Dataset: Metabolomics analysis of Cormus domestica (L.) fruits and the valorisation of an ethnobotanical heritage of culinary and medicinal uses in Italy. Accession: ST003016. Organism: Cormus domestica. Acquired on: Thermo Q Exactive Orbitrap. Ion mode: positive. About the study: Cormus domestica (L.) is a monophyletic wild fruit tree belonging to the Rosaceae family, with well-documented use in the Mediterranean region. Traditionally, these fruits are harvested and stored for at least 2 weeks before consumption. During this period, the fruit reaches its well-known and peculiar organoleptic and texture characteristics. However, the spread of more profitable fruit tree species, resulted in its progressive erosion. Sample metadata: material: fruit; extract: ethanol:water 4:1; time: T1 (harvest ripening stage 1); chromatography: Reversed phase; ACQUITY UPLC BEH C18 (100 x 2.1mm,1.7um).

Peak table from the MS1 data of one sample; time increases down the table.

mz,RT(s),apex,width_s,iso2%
513.2301,543,1.2e6,3,-
221.1895,543,1.1e6,2,-
79.0752,544,2.3e6,8,-
76.0736,544,2.3e6,1,-
274.2734,544,1.1e6,3,-
140.9522,544,8.2e6,146,-
241.1770,544,4.2e6,3,-
74.0599,544,1.1e6,228,-
348.3254,544,5.4e6,3,-
183.1351,545,2.0e6,3,-
76.0736,545,3.7e6,3,-
91.0523,545,3.1e6,3,-
212.2367,545,3.0e6,3,-
76.3244,545,1.1e6,3,-
145.0493,545,2.3e6,54,-
134.0962,545,1.6e6,3,-
292.2239,545,1.3e6,5,-
309.2057,546,1.1e6,3,-
471.3463,546,8.0e6,2,6
453.3358,546,2.6e6,3,-
141.9583,546,2.0e6,5,-
506.3836,546,1.3e6,2,-
425.3412,546,1.2e6,2,-
605.3349,546,1.2e6,3,-
221.1170,546,1.0e6,3,-
173.9846,546,3.1e6,2,-
339.2141,546,1.2e6,3,-
579.3270,546,1.2e6,3,-
272.2583,547,2.2e6,3,-
325.1980,547,2.3e6,3,-
267.1563,547,1.4e6,3,-
335.2189,548,3.6e6,4,-
349.0596,548,1.5e6,2,-
327.0776,548,1.0e6,2,-
140.0679,548,1.6e6,21,-
162.9914,548,1.5e6,8,-
118.9788,548,4.5e6,98,-
302.2838,548,3.1e6,3,-
129.0520,549,4.4e6,47,-
257.1508,549,2.8e6,3,-
338.2597,550,3.0e6,3,32
331.1875,550,1.6e6,3,-
173.9847,550,3.2e6,82,-
365.1354,550,2.1e6,3,-
161.0958,550,1.9e6,3,-
299.1614,551,7.8e6,3,-
277.1795,551,7.2e6,3,-
323.2189,551,2.3e6,3,-
355.2450,551,1.9e6,3,-
271.1664,551,1.5e6,3,-
511.3388,551,1.0e7,3,7
290.2838,551,2.5e6,3,-
489.3567,551,1.7e6,3,-
162.9913,552,1.4e6,3,-
348.3256,552,8.0e6,3,-
437.1928,552,5.4e6,3,-
141.9583,553,1.9e6,2,-
361.1979,553,1.5e6,3,-
267.1563,553,3.7e6,3,-
244.2631,553,1.0e6,3,-
111.0439,554,1.4e6,53,-
245.1744,554,1.0e6,3,-
293.2087,554,2.6e6,4,-
287.1978,554,1.3e6,3,-
311.2212,554,1.6e6,3,-
249.1846,555,4.6e6,2,-
333.2032,555,2.8e6,3,-
271.1664,555,2.3e6,2,-
301.1771,555,1.6e6,3,-
261.1245,555,1.0e6,3,-
343.2951,555,6.1e6,3,-
365.2770,555,5.4e6,3,-
141.9583,555,1.9e6,2,-
119.0853,555,1.1e6,3,-
340.2477,555,1.0e6,2,-
281.1720,556,1.7e6,4,-
162.9914,556,1.4e6,5,-
285.2033,556,1.2e6,3,-
511.3389,556,1.7e6,3,-
330.2635,556,5.1e6,3,-
309.2033,556,2.9e6,3,-
187.1326,556,1.0e6,7,-
295.2265,557,4.1e6,3,-
357.2008,557,1.2e6,4,-
277.2152,557,1.2e6,5,-
393.2607,557,1.1e6,5,-
306.2788,557,7.5e6,3,-
219.1740,557,1.4e6,3,-
129.0544,558,2.5e6,54,-
256.2631,558,2.3e6,4,-
191.0852,558,4.3e6,3,7
277.1196,558,1.5e6,3,-
227.1638,558,2.0e6,4,-
221.1507,559,2.5e6,2,-
225.1819,559,1.4e6,2,-
199.1689,559,1.0e6,3,-
349.2345,559,1.9e6,3,-
338.2662,560,1.4e6,2,-
289.2135,560,1.6e6,4,-
163.0751,561,4.3e6,4,-
195.1016,561,3.3e6,3,-
343.1536,561,1.7e6,3,-
381.2607,561,1.7e6,4,-
265.1771,561,1.3e6,5,-
273.1458,561,3.9e6,3,-
379.2450,561,2.6e6,3,-
200.2006,561,1.7e6,3,-
347.2552,561,1.4e6,3,-
185.0570,561,1.3e6,2,-
256.2995,561,1.0e6,3,-
487.3412,562,1.6e6,3,-
469.3306,562,1.2e6,3,-
162.9913,562,1.3e6,2,-
318.3152,563,3.3e6,3,-
349.1406,563,1.0e6,3,-
201.0882,563,3.5e6,3,-
161.0958,563,3.3e6,5,-
159.1166,563,2.8e6,2,-
255.1926,563,1.7e6,5,-
177.1271,563,1.6e6,2,-
284.2217,563,1.4e6,3,-
305.1506,563,1.3e6,3,-
175.1115,563,1.0e6,3,-
312.2529,563,1.2e6,3,-
273.1821,564,1.4e6,3,-
255.2427,564,1.5e6,3,-
296.2581,564,1.2e6,3,-
251.1638,565,1.3e6,3,-
149.0230,565,9.1e6,1,-
342.3725,565,1.1e6,3,-
162.9913,566,1.5e6,5,-
579.2920,566,5.3e6,2,8
324.2164,566,3.7e6,3,-
338.2319,566,3.1e6,3,-
363.1108,566,1.4e6,3,-
369.1279,566,1.4e6,3,-
163.0386,567,7.3e6,3,-
181.0492,567,6.4e6,3,-
205.0856,567,4.6e6,2,-
317.1145,567,4.2e6,3,-
281.1720,567,4.2e6,3,-
141.9583,567,1.9e6,14,-
286.2736,567,1.7e6,3,-
259.1900,567,1.5e6,3,-
569.3807,567,1.1e6,2,-
223.0964,567,1.1e6,2,-
511.3388,567,1.0e6,3,-
278.2475,567,1.2e6,4,-
450.2035,567,1.1e6,3,-
305.2107,568,9.1e6,2,-
455.1588,568,2.5e6,2,30
349.2708,568,5.5e6,3,-
309.2783,568,1.1e6,3,-
338.2660,569,3.3e6,3,17
313.1430,569,3.1e6,3,-
291.1933,569,1.5e6,3,-
333.2030,569,1.3e6,4,-
335.1249,569,9.4e6,3,-
98.9839,569,1.4e6,3,-
318.2399,569,4.5e6,3,-
326.2451,569,1.8e6,3,-
524.4430,570,1.8e6,2,-
296.2580,570,1.7e6,3,-
162.9914,570,1.4e6,3,-
271.2198,570,1.3e6,3,-
280.2608,570,5.9e6,3,-
295.1665,570,1.6e6,2,-
240.2681,570,1.5e6,3,-
281.1720,570,9.0e6,3,-
255.1925,570,1.1e6,3,-
259.1901,571,2.8e6,3,-
536.4302,571,1.4e6,2,-
323.2189,571,1.2e6,4,-
310.2348,571,2.4e6,3,-
387.0773,571,1.3e6,2,-
317.1145,571,6.0e6,3,7
324.2163,571,4.8e6,3,-
338.2319,571,3.9e6,3,-
363.1108,571,2.9e6,2,-
369.1278,571,2.1e6,3,-
288.2530,571,1.5e6,3,-
121.0282,571,1.3e6,3,-
395.1373,571,1.1e6,2,-
310.2005,572,1.2e6,2,-
377.2656,572,2.7e6,3,-
191.1790,572,1.4e6,3,-
251.2002,572,6.6e6,3,-
338.2660,573,8.0e6,3,-
347.2550,573,1.9e6,3,-
292.2243,573,1.3e6,2,-
162.9914,573,1.4e6,4,-
315.1929,574,2.0e6,3,-
265.1771,575,1.9e6,3,-
293.2446,575,1.5e6,5,-
378.2483,575,1.2e6,3,-
361.2215,576,3.6e6,3,-
273.1846,576,8.6e6,3,-
317.2083,576,4.7e6,3,-
346.3098,576,1.7e6,3,-
277.2159,576,4.9e6,3,-
